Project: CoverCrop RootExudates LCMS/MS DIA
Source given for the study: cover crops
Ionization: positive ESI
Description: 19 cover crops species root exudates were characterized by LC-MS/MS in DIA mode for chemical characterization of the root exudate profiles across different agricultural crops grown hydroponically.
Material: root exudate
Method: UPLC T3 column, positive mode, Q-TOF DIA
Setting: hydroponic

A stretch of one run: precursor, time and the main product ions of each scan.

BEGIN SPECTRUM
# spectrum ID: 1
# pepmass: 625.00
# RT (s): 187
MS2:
305.1581,999
319.1379,200
120.0808,133
306.1624,131
91.0541,95
393.2477,88
84.9598,87
220.1342,85
238.1447,83
77.0388,75
107.0736,72
79.0543,55
451.2156,51
112.1125,50
70.0656,46
261.1311,46
83.0855,44
89.0597,43
END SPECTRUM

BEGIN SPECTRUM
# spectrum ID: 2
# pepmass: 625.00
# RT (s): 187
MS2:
305.1572,999
319.1367,278
306.1613,131
120.0806,119
393.2471,107
220.1334,91
238.1441,83
261.1309,73
91.0547,59
451.2141,55
279.0939,40
107.0730,37
389.1067,35
133.1001,35
112.1125,32
174.1281,32
84.9599,32
320.1397,31
END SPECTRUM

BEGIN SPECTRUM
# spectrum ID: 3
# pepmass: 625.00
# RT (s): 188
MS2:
305.1572,999
319.1367,282
120.0805,142
306.1615,131
393.2473,121
220.1341,101
238.1444,94
261.1309,81
91.0544,59
451.2152,58
133.1005,44
174.1294,37
389.1063,37
279.0938,36
320.1410,34
130.1594,33
201.0471,32
112.1130,29
END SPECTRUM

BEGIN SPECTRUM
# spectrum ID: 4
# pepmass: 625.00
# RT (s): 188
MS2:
305.1575,999
319.1369,193
306.1613,124
120.0806,123
393.2473,117
238.1440,80
220.1332,80
261.1307,54
91.0540,51
451.2157,43
133.1004,37
305.3344,31
174.1284,31
279.0942,29
105.0699,28
201.0471,27
121.0874,26
389.1061,25
END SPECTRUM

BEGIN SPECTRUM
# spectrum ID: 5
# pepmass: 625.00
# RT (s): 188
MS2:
305.1576,999
306.1617,132
393.2476,115
120.0806,94
319.1367,93
238.1445,62
220.1338,61
91.0545,42
305.3346,35
451.2153,33
261.1316,27
133.1003,27
174.1304,23
321.1273,22
389.1052,21
279.0937,21
118.0665,20
394.2512,20
END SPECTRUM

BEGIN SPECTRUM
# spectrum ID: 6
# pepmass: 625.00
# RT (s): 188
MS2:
305.1578,999
306.1613,140
393.2474,115
120.0808,63
91.0546,44
319.1371,43
220.1337,42
305.3345,39
238.1447,38
451.2150,27
321.1272,23
394.2507,23
495.1490,23
307.1640,21
389.1061,17
174.1291,17
279.0948,16
89.0601,16
END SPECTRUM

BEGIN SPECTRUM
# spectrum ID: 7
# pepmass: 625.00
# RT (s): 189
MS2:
305.1579,999
306.1615,142
393.2471,114
91.0544,45
305.3346,41
120.0803,41
451.2147,28
220.1338,26
495.1483,25
238.1440,24
321.1263,24
307.1642,22
394.2507,21
319.1369,19
389.1057,18
84.9606,17
152.0687,16
89.0599,15
END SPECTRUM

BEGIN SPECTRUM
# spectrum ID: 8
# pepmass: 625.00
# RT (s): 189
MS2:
305.1578,999
306.1612,137
393.2472,129
91.0546,49
305.3345,38
120.0803,36
451.2148,31
495.1471,26
394.2507,26
321.1259,23
307.1640,23
138.0654,22
389.1064,20
220.1339,20
152.0689,20
279.0948,19
84.9599,18
281.1135,17
END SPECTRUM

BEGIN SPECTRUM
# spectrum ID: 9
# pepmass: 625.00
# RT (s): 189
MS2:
305.1575,999
393.2472,175
306.1613,125
91.0545,65
451.2151,45
120.0809,34
394.2497,31
305.3343,31
138.0666,29
152.0696,28
495.1473,28
112.1127,26
150.0798,26
84.9598,26
279.0931,24
201.0475,24
389.1055,24
321.1262,23
END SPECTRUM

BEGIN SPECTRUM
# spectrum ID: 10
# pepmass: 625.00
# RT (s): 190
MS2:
305.1575,999
393.2473,348
306.1623,135
91.0545,85
451.2149,84
394.2505,66
150.0792,55
112.1127,54
152.0693,46
120.0810,46
84.9600,45
201.0471,42
121.0884,41
279.0931,40
167.0845,38
138.0638,38
495.2397,37
115.0552,36
END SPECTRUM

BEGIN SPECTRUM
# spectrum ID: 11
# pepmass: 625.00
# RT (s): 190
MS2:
393.2477,999
305.1578,979
394.2504,205
451.2155,162
91.0543,148
112.1129,144
306.1634,143
150.0787,118
120.0815,117
84.9600,109
121.0886,107
279.0939,103
152.0688,100
201.0471,92
495.2403,89
167.0841,82
389.1793,73
112.0400,73
END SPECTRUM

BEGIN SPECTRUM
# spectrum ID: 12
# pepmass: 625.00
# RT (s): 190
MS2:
393.2472,999
305.1576,325
394.2502,195
451.2154,141
112.1126,127
120.0803,98
121.0884,97
91.0541,96
201.0474,85
279.0938,85
84.9600,81
150.0792,68
112.0399,65
306.1636,64
425.1426,63
114.0919,62
495.2387,62
389.1801,61
END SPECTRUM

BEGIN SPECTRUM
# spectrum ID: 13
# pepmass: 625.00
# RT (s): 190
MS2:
393.2473,999
394.2500,179
305.1574,146
451.2156,144
112.1123,129
121.0896,110
120.0809,104
279.0935,92
201.0478,90
84.9599,90
91.0542,88
112.0406,85
389.1796,74
425.1428,73
495.2417,71
115.0552,66
134.0973,61
114.0916,58
END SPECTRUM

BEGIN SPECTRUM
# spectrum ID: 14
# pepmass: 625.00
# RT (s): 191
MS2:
393.2472,999
394.2505,186
112.1119,164
451.2148,161
91.0546,143
120.0803,131
84.9599,129
201.0464,119
425.1417,113
279.0932,112
121.0883,110
112.0398,101
389.1787,98
305.1581,97
495.2403,96
115.0552,86
114.0919,86
149.0242,74
END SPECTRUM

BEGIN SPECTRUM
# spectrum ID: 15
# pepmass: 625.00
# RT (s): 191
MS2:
393.2471,999
451.2149,229
112.1126,216
91.0548,196
425.1434,193
84.9603,191
279.0937,189
112.0400,186
120.0807,181
201.0484,176
394.2504,167
495.2417,156
115.0543,150
389.1781,143
177.0908,130
121.0880,120
358.2711,120
179.0351,116
END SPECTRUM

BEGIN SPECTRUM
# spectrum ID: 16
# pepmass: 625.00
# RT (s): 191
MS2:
393.2471,999
451.2153,402
425.1425,400
84.9603,365
279.0942,365
112.0402,353
91.0545,327
201.0475,314
112.1125,297
389.1786,296
120.0802,243
115.0552,240
495.2413,232
465.1949,194
124.0403,190
134.0968,185
509.2217,177
149.0228,176
END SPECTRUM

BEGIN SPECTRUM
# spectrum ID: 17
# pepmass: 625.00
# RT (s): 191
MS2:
393.2473,999
425.1429,879
112.0402,618
279.0940,575
451.2149,575
91.0544,549
201.0477,508
389.1787,501
84.9601,491
112.1127,465
124.0400,414
120.0806,398
115.0545,392
495.2413,389
146.0968,300
465.1967,296
179.0345,283
177.0890,270
END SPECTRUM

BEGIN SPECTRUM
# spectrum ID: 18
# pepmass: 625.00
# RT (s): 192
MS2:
425.1419,999
112.0401,528
389.1780,514
393.2467,506
451.2154,478
279.0951,453
84.9601,442
120.0802,424
91.0547,404
201.0475,386
112.1125,352
495.2423,350
115.0538,301
124.0402,282
177.0900,272
134.0973,263
509.2207,261
547.3215,233
END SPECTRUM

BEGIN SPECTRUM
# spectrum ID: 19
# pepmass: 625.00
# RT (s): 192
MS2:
425.1424,999
389.1777,371
112.0400,342
279.0930,319
393.2478,311
84.9599,304
91.0543,291
120.0806,288
201.0473,287
451.2148,274
547.3234,265
112.1128,263
495.2407,249
115.0552,237
177.0884,189
117.0691,188
509.2222,185
134.0968,176
END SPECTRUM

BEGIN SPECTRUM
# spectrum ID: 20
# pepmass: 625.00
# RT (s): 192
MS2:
425.1427,999
389.1785,388
112.0399,340
279.0943,310
547.3227,310
393.2465,297
84.9599,282
91.0541,279
201.0473,278
451.2159,270
495.2421,248
112.1129,239
120.0805,233
115.0545,227
134.0965,194
426.1462,178
177.0896,176
149.0244,164
END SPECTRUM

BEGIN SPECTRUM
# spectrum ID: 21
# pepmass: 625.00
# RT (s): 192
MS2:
425.1422,999
389.1780,469
112.0402,397
547.3222,340
279.0939,335
91.0544,328
201.0474,317
84.9604,312
451.2148,312
495.2410,301
393.2475,289
120.0804,276
112.1125,274
134.0967,240
115.0550,230
380.2145,203
149.0243,200
177.0902,199
END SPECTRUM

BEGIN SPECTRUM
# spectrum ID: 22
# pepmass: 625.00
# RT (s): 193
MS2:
425.1417,999
389.1779,708
112.0398,508
84.9603,472
279.0946,455
393.2456,454
201.0476,435
495.2414,419
451.2162,418
91.0541,411
380.2151,365
112.1129,361
134.0966,339
547.3216,329
120.0799,285
115.0544,281
509.2206,261
149.0240,244
END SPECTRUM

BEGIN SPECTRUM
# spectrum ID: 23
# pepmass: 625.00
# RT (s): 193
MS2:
389.1781,999
425.1423,844
112.0396,637
393.2474,607
380.2153,591
279.0943,572
495.2414,559
84.9598,554
451.2156,534
91.0544,515
201.0469,478
134.0971,427
112.1129,422
115.0546,393
120.0811,347
177.0891,334
509.2223,329
455.1157,327
END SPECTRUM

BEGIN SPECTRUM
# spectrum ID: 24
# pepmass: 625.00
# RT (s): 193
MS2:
389.1776,999
380.2157,695
393.2470,644
112.0398,620
425.1422,564
91.0540,561
84.9602,554
495.2416,526
279.0942,506
451.2141,467
201.0471,467
134.0963,425
115.0548,404
112.1121,376
120.0810,341
509.2200,329
177.0884,313
392.2135,310
END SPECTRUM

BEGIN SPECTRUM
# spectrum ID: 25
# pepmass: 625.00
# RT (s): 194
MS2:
389.1778,999
112.0400,670
380.2155,592
495.2415,565
393.2458,549
279.0947,532
91.0541,507
201.0469,477
425.1422,463
84.9599,444
451.2149,389
392.2149,370
134.0969,358
115.0547,348
509.2211,334
112.1121,309
184.0736,261
152.0704,255
END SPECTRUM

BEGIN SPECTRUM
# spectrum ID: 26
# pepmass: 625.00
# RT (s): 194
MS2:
389.1793,999
112.0398,887
393.2463,726
91.0546,612
380.2160,562
392.2150,526
495.2418,519
84.9597,462
279.0949,456
425.1438,453
201.0474,427
115.0546,373
451.2149,365
134.0970,365
509.2208,343
98.0971,317
177.0884,297
144.1028,289
END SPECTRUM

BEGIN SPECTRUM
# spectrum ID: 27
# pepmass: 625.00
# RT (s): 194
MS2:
112.0399,999
389.1786,895
393.2449,558
392.2162,488
91.0550,443
495.2413,438
84.9600,387
511.1431,387
279.0944,378
425.1428,376
380.2139,364
201.0473,351
115.0547,334
451.2162,283
134.0972,276
509.2202,272
177.0884,241
275.1465,233
END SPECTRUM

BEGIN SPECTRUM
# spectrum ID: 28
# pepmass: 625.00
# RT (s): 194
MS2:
112.0399,999
389.1789,691
393.2460,449
511.1425,446
279.0950,323
495.2411,307
425.1424,303
392.2156,296
91.0543,289
84.9601,274
201.0467,269
115.0551,216
509.2211,215
380.2153,214
194.1178,191
177.0897,181
134.0971,175
98.0967,172
END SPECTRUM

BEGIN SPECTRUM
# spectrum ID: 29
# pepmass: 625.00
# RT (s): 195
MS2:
112.0398,999
389.1786,740
511.1428,565
393.2462,439
495.2410,316
91.0545,295
425.1425,274
279.0947,266
84.9600,246
392.2149,235
115.0543,233
201.0474,222
509.2215,219
380.2155,217
190.1235,207
134.0965,181
194.1181,180
596.2928,180
END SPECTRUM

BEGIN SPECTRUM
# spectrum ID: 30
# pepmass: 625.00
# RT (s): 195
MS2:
389.1785,999
112.0396,968
511.1429,696
393.2460,562
495.2419,406
425.1427,395
380.2146,324
91.0541,315
201.0475,282
279.0938,269
392.2159,262
149.0238,260
84.9600,259
509.2217,259
115.0546,241
190.1228,239
596.2913,214
194.1174,213
END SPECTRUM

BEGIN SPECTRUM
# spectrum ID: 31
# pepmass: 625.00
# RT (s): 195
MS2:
389.1783,999
112.0398,654
393.2467,616
511.1432,520
425.1429,490
495.2415,359
380.2156,354
204.9810,286
91.0543,283
392.2158,276
357.0198,269
509.2204,257
201.0473,253
279.0948,250
149.0234,244
184.0743,239
385.9725,234
84.9598,228
END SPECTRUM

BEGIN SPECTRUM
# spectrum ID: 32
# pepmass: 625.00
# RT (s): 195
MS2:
389.1787,999
425.1426,714
393.2466,704
204.9813,428
112.0401,413
357.0184,396
495.2415,396
385.9717,385
184.0735,358
511.1425,353
91.0544,325
149.0240,318
392.2163,314
380.2141,312
279.0932,301
115.0546,276
201.0477,265
509.2213,259
END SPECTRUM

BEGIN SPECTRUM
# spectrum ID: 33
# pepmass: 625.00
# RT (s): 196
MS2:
425.1418,999
389.1787,793
393.2459,592
204.9813,483
357.0187,421
385.9722,370
495.2401,340
184.0738,336
149.0238,322
91.0548,270
380.2155,261
509.2208,241
215.0535,235
201.0478,228
392.2148,227
104.1075,225
279.0939,222
115.0542,219
END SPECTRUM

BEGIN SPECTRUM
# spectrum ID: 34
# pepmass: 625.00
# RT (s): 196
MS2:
425.1422,999
389.1780,463
393.2465,348
204.9812,298
357.0186,251
385.9719,222
495.2422,185
149.0237,184
426.1446,180
525.1591,166
115.0548,161
91.0543,154
184.0743,153
215.0526,142
279.0948,142
177.0891,137
380.2148,122
509.2209,118
END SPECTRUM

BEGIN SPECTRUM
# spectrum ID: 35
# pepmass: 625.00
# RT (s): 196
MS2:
425.1420,999
389.1783,316
393.2468,302
204.9809,215
357.0190,198
426.1456,189
385.9721,168
525.1582,147
495.2403,142
149.0232,140
115.0544,134
91.0545,114
177.0890,97
279.0934,93
215.0527,91
117.0687,86
509.2212,83
201.0469,80
END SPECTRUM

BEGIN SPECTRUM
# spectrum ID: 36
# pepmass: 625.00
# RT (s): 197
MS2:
425.1416,999
393.2468,525
389.1774,289
204.9812,215
357.0186,199
426.1455,195
385.9718,172
525.1580,159
115.0544,141
495.2400,138
149.0237,131
177.0877,124
91.0546,107
394.2484,102
117.0682,95
509.2209,93
215.0533,84
403.1570,83
END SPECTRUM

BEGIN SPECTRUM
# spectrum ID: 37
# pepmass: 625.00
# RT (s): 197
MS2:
393.2469,999
425.1418,935
389.1773,324
204.9808,277
525.1583,276
357.0186,266
385.9717,232
394.2494,200
177.0880,191
149.0235,187
115.0543,172
495.2396,171
426.1455,162
91.0544,140
509.2194,124
117.0688,122
461.1986,115
403.1565,110
END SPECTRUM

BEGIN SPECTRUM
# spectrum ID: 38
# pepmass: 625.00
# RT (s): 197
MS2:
393.2474,999
425.1430,445
525.1586,421
389.1786,306
204.9810,228
357.0190,222
394.2500,201
385.9722,182
149.0235,176
348.1636,143
495.2407,139
115.0547,132
177.0887,130
91.0545,125
461.1985,102
509.2210,101
134.0965,101
363.1639,99
END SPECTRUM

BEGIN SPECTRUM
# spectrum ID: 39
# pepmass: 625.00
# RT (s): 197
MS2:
393.2474,999
525.1583,842
389.1777,468
204.9809,267
425.1427,255
357.0189,250
385.9720,234
149.0235,203
495.2405,200
394.2495,198
348.1632,185
526.1615,175
461.1990,146
91.0542,134
177.0897,133
363.1625,132
115.0544,123
509.2190,120
END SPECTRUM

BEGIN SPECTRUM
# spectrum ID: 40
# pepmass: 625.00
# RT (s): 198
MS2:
525.1583,999
393.2469,628
389.1785,509
204.9812,266
357.0185,242
385.9719,222
149.0237,220
526.1620,218
495.2401,195
348.1638,170
363.1629,168
461.1996,148
91.0546,143
255.0852,140
279.0951,128
509.2216,121
134.0969,120
174.1487,117
END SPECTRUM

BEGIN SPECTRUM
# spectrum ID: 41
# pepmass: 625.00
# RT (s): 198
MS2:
525.1583,999
389.1784,572
393.2463,395
204.9813,304
357.0190,279
385.9726,274
149.0235,267
495.2407,256
363.1625,247
526.1624,215
325.0345,199
255.0842,196
461.2006,187
457.1137,185
91.0542,173
174.1485,160
349.1821,152
279.0932,142
END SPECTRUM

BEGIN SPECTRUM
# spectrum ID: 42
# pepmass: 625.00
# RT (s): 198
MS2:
525.1590,999
389.1790,714
357.0192,480
204.9815,465
363.1626,463
149.0238,459
495.2419,422
385.9723,400
255.0847,389
325.0336,343
461.2002,335
457.1149,325
91.0546,320
174.1493,293
349.1835,290
222.1495,280
393.2464,275
509.2199,238
END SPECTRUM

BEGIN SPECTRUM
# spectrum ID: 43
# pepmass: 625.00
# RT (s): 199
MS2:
525.1583,999
149.0239,945
389.1789,904
204.9813,890
363.1625,847
357.0192,835
349.1832,805
457.1134,764
325.0341,752
385.9724,750
255.0845,739
461.1999,695
495.2409,673
91.0546,576
174.1490,537
222.1492,533
279.0935,425
509.2209,410
END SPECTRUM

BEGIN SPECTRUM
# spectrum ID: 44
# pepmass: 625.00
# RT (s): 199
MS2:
457.1130,999
349.1834,883
204.9812,732
357.0188,684
617.1481,663
149.0237,659
363.1627,640
461.1987,639
385.9725,619
255.0845,569
409.0953,475
495.2402,474
379.0826,442
325.0333,435
389.1776,411
91.0546,409
222.1495,390
427.1036,385
END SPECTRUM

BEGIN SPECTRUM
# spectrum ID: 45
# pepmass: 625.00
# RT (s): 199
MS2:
457.1135,999
617.1488,931
349.1833,728
461.2002,487
204.9810,462
357.0193,452
409.0954,444
577.1560,420
149.0238,412
385.9727,409
363.1628,406
255.0849,406
595.1667,390
427.1030,378
379.0822,377
599.1384,365
559.1455,328
325.0707,297
END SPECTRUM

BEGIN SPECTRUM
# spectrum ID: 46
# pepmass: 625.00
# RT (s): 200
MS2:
617.1486,999
457.1130,924
349.1836,821
461.1993,523
204.9811,393
599.1375,388
357.0187,381
409.0950,376
379.0819,375
577.1561,354
363.1633,353
255.0848,349
427.1033,348
595.1670,343
149.0239,339
385.9724,321
559.1453,284
618.1522,282
END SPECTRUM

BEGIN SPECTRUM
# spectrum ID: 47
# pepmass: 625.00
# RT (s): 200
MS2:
349.1835,999
617.1481,700
461.1999,657
457.1132,626
204.9812,337
255.0846,329
363.1631,311
357.0192,307
149.0236,277
409.0956,274
385.9723,273
599.1376,270
577.1560,259
379.0817,247
222.1489,242
595.1661,233
427.1030,232
121.0894,197
END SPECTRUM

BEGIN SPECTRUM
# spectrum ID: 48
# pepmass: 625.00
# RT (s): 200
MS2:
349.1837,999
461.1994,473
617.1489,294
457.1137,248
255.0846,248
363.1628,235
204.9813,211
222.1492,209
357.0195,204
149.0236,200
121.0893,182
385.9727,181
350.1872,152
495.2417,130
409.0984,126
121.0341,124
108.0813,120
174.1488,116
END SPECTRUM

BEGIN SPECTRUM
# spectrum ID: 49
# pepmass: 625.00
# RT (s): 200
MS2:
349.1836,999
461.1995,213
255.0845,204
121.0889,179
222.1496,176
363.1634,175
350.1874,155
149.0236,141
204.9812,129
357.0190,120
385.9728,109
495.2415,104
174.1487,96
111.0447,90
457.1142,89
108.0808,85
617.1486,81
107.0746,57
END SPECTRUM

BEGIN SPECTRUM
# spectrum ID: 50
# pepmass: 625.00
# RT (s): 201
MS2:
349.1837,999
121.0890,174
255.0845,166
350.1868,150
222.1497,150
363.1629,127
149.0236,90
174.1489,84
495.2415,79
111.0450,74
461.2000,72
204.9815,58
357.0191,52
385.9730,51
108.0809,47
509.2213,39
201.0481,39
91.0544,38
END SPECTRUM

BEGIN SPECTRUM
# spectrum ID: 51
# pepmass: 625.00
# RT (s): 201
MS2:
349.1840,999
121.0892,183
350.1876,146
255.0849,146
222.1491,116
363.1636,103
495.2416,79
174.1489,77
149.0237,76
111.0447,66
157.0499,39
87.0443,34
120.0807,34
213.0077,34
509.2204,32
279.0950,32
129.0558,31
461.1993,30
END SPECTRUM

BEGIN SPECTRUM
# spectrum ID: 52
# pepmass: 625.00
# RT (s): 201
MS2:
349.1837,999
121.0891,186
350.1874,150
255.0844,142
222.1496,109
363.1631,91
174.1492,90
149.0236,73
111.0443,72
495.2411,70
120.0812,37
87.0443,36
213.0078,35
129.0560,33
157.0501,31
84.9603,31
509.2220,31
365.1568,29
END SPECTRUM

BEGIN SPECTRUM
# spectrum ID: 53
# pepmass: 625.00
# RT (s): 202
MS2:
349.1838,999
121.0890,206
350.1878,145
255.0842,138
174.1492,105
222.1494,104
363.1629,90
149.0233,76
111.0444,70
495.2414,67
157.0504,35
120.0804,34
87.0448,34
129.0557,34
213.0077,33
156.1385,33
279.0944,30
91.0545,29
END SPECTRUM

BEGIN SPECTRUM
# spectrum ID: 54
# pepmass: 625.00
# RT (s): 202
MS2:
349.1839,999
121.0892,204
255.0846,148
350.1872,148
174.1492,112
363.1633,98
222.1495,90
149.0238,77
111.0449,74
495.2414,61
87.0445,39
157.0503,35
120.0814,34
279.0943,34
156.1386,32
213.0082,32
129.0557,31
99.0080,30
END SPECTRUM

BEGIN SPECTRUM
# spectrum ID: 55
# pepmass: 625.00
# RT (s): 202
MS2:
349.1836,999
121.0889,178
350.1871,148
255.0842,134
174.1490,98
363.1628,91
222.1493,86
111.0446,68
149.0232,65
495.2415,57
87.0444,35
157.0498,33
213.0078,32
156.1386,30
120.0807,30
349.3730,30
365.1587,30
129.0548,29
END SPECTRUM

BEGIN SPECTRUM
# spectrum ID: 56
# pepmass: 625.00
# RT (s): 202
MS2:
349.1834,999
121.0887,165
350.1870,153
255.0841,127
363.1629,87
222.1491,78
174.1490,71
111.0442,62
149.0235,54
495.2410,53
87.0446,35
349.3726,32
129.0554,30
213.0077,30
120.0796,29
157.0497,29
365.1571,28
91.0543,26
END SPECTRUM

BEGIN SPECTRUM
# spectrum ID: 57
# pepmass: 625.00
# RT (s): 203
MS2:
349.1836,999
121.0891,172
350.1874,152
255.0846,120
363.1626,87
222.1491,79
111.0445,62
174.1486,51
149.0238,45
495.2415,44
87.0443,33
349.3730,31
129.0554,30
157.0506,30
91.0545,29
120.0805,28
133.0871,28
213.0066,28
END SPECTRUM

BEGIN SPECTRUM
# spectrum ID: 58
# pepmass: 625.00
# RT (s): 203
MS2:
349.1836,999
121.0889,199
350.1874,153
255.0842,117
222.1493,92
363.1626,90
111.0444,58
495.2416,42
174.1494,39
149.0236,36
87.0442,33
157.0498,32
129.0556,31
349.3729,30
120.0804,30
305.1576,28
213.0076,27
91.0547,27
END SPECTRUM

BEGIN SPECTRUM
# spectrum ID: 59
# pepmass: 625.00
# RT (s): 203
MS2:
349.1836,999
121.0888,260
350.1867,150
222.1495,124
255.0845,122
363.1631,121
111.0449,63
495.2415,41
120.0805,37
122.0936,35
149.0235,34
213.0072,34
87.0446,32
349.3730,32
91.0547,30
365.1576,29
157.0501,29
305.1567,28
END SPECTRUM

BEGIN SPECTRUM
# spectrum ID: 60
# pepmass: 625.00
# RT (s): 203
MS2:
349.1838,999
121.0890,316
363.1631,157
222.1496,154
350.1877,152
255.0845,118
111.0447,62
305.1574,43
120.0807,42
122.0942,41
495.2416,37
149.0246,32
349.3731,32
213.0080,31
87.0444,30
192.1396,30
133.0871,28
377.1450,28
END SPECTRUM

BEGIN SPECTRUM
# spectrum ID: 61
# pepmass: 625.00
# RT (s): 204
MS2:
349.1839,999
121.0890,295
363.1632,184
350.1873,147
222.1497,136
255.0842,101
111.0448,60
305.1572,51
122.0940,38
120.0809,36
349.3732,34
192.1392,30
129.0568,30
87.0445,29
213.0075,29
133.0864,27
364.1682,27
365.1582,26
END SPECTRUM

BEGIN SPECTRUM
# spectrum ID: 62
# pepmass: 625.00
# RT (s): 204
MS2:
349.1839,999
121.0889,182
363.1632,161
350.1875,161
222.1494,84
255.0842,77
111.0447,50
305.1574,46
349.3729,38
365.1579,29
133.0871,27
351.1895,25
192.1393,25
213.0076,24
87.0448,24
120.0807,23
122.0940,23
364.1676,23
END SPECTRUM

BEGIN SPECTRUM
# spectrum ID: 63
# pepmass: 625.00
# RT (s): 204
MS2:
349.1835,999
363.1625,118
121.0887,108
350.1879,106
255.0837,72
222.1490,53
111.0445,46
365.1571,34
305.1577,32
133.0867,32
89.0597,25
87.0443,24
192.1392,23
129.0560,22
213.0075,22
157.0501,21
220.1331,18
120.0799,17
END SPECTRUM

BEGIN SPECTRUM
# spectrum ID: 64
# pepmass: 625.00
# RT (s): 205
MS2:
349.1838,999
350.1876,149
255.0845,115
111.0448,51
87.0445,43
213.0078,37
349.3731,36
220.1341,35
363.1635,33
149.0241,32
157.0502,32
174.1486,31
192.1394,31
365.1566,28
99.0078,28
129.0560,27
133.0875,27
561.3375,24
END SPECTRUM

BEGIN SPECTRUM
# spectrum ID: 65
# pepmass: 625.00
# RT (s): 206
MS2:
349.1833,999
255.0843,305
561.3368,181
350.1873,149
220.1334,146
243.0882,128
87.0443,122
377.1459,114
192.1388,112
111.0447,105
394.2318,104
149.0239,101
174.1478,95
213.0076,91
157.0504,90
539.2667,88
99.0085,83
279.0932,79
END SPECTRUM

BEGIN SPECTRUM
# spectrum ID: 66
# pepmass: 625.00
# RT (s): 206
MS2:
349.1836,999
255.0845,708
561.3362,658
220.1335,431
243.0878,308
192.1390,305
377.1473,290
394.2312,279
87.0443,240
149.0235,216
539.2664,214
229.0862,211
111.0450,210
433.2050,196
495.2418,184
562.3391,182
213.0072,180
136.0767,176
END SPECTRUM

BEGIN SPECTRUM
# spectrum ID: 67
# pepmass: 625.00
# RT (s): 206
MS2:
561.3372,999
255.0845,684
220.1333,489
349.1835,455
192.1395,404
394.2312,355
433.2050,285
562.3400,284
149.0240,281
243.0875,268
539.2658,263
377.1463,261
229.0867,252
87.0445,236
136.0764,211
91.0547,207
461.1987,206
111.0450,199
END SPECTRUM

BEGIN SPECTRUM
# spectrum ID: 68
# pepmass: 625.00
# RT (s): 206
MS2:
561.3376,999
220.1336,644
255.0843,569
192.1391,536
394.2308,447
461.1997,379
433.2039,325
149.0236,305
562.3403,293
539.2663,285
347.1222,277
191.0823,260
121.0896,255
136.0761,243
107.0599,225
349.1847,212
111.0451,208
84.9598,201
END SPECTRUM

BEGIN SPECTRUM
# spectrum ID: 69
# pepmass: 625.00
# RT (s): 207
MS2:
192.1391,999
220.1337,998
561.3370,965
255.0843,643
394.2310,570
461.1993,567
433.2046,480
347.1217,441
136.0762,420
539.2660,388
191.0812,377
121.0892,376
149.0241,328
201.0476,277
279.0940,277
84.9600,274
91.0546,265
111.0454,258
END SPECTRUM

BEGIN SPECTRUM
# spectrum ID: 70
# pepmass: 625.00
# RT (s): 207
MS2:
220.1338,999
192.1389,997
394.2305,470
255.0844,465
561.3371,427
433.2047,418
136.0764,400
461.1998,345
121.0892,333
539.2665,315
347.1218,312
191.0817,290
137.0839,248
149.0241,238
279.0948,212
91.0546,207
84.9601,206
201.0480,200
END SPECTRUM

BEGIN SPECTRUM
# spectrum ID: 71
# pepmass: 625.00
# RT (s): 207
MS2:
192.1388,999
220.1334,945
433.2046,470
394.2307,457
255.0840,420
136.0759,359
121.0895,346
539.2668,297
461.1994,254
137.0835,248
392.2137,216
162.0918,212
347.1216,205
149.0240,196
191.0818,196
206.1545,193
84.9600,192
561.3374,190
END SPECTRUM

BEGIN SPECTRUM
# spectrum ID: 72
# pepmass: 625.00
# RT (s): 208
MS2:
220.1337,999
192.1390,984
433.2043,653
394.2310,644
255.0840,483
121.0890,444
136.0762,387
539.2663,381
287.1108,286
206.1537,284
392.2130,280
137.0845,246
201.0473,230
279.0947,225
162.0924,224
111.0454,222
553.2478,215
120.0806,210
END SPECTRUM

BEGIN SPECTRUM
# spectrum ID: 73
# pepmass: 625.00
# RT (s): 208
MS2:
433.2048,999
220.1340,908
394.2307,902
192.1393,879
255.0840,657
121.0891,615
287.1109,613
539.2675,468
206.1543,406
136.0760,347
279.0954,299
222.1487,298
553.2480,293
84.9598,289
392.2155,281
201.0476,270
91.0547,254
111.0447,248
END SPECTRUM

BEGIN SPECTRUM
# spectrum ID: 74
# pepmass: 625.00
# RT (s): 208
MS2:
433.2045,999
394.2309,868
287.1110,815
121.0889,510
255.0835,510
220.1333,492
539.2671,485
192.1391,437
206.1542,378
222.1485,314
553.2477,294
107.0598,289
279.0944,273
91.0543,260
84.9600,255
120.0810,249
111.0450,245
201.0472,240
END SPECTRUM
